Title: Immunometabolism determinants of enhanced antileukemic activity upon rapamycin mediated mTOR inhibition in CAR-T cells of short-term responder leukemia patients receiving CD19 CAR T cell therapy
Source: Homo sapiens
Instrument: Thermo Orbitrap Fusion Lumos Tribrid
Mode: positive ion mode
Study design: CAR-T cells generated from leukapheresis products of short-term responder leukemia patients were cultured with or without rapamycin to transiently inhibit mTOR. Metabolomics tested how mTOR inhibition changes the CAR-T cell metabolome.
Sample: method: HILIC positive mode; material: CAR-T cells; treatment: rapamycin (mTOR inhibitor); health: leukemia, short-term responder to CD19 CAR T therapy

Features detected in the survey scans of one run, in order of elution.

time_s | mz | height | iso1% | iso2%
426 | 180.1496 | 1.2e5 | - | -
427 | 156.1131 | 7.6e5 | 8 | -
428 | 103.9553 | 6.2e5 | - | -
429 | 232.9983 | 4.5e5 | - | -
429 | 142.1227 | 1.3e5 | - | -
430 | 124.0869 | 1.4e6 | - | -
431 | 92.0576 | 1.4e5 | - | -
431 | 732.6097 | 1.6e5 | - | -
432 | 689.5589 | 1.8e5 | - | -
432 | 333.3348 | 1.2e5 | - | -
433 | 81.0447 | 7.5e5 | - | -
434 | 86.0964 | 1.2e6 | - | -
434 | 124.0869 | 1.2e6 | - | -
434 | 256.3000 | 4.4e5 | - | -
435 | 81.0447 | 7.5e5 | - | -
435 | 139.1229 | 6.2e5 | - | -
436 | 360.3625 | 1.8e5 | - | -
436 | 183.0615 | 1.4e5 | - | -
436 | 155.9742 | 1.5e5 | - | -
437 | 122.0964 | 1.4e6 | - | -
437 | 86.0600 | 6.1e5 | - | -
437 | 100.1121 | 2.9e5 | - | -
438 | 181.9790 | 1.5e5 | - | -
438 | 197.0008 | 1.3e5 | - | -
439 | 164.0567 | 2.1e5 | - | -
439 | 124.0869 | 1.0e6 | - | -
440 | 86.0964 | 1.5e6 | - | -
440 | 204.9949 | 7.9e5 | - | -
440 | 165.9653 | 5.6e5 | - | -
440 | 175.9853 | 1.7e5 | - | -
440 | 241.0967 | 1.5e5 | - | -
440 | 199.9989 | 1.5e5 | - | -
440 | 206.9919 | 4.5e5 | 20 | 65
440 | 167.9641 | 3.9e5 | - | -
440 | 199.0390 | 1.2e5 | - | -
441 | 537.8789 | 1.8e5 | - | -
441 | 235.2382 | 1.8e5 | - | -
441 | 432.2802 | 1.2e5 | - | -
442 | 163.9684 | 9.5e5 | - | -
442 | 165.0509 | 5.2e5 | 18 | -
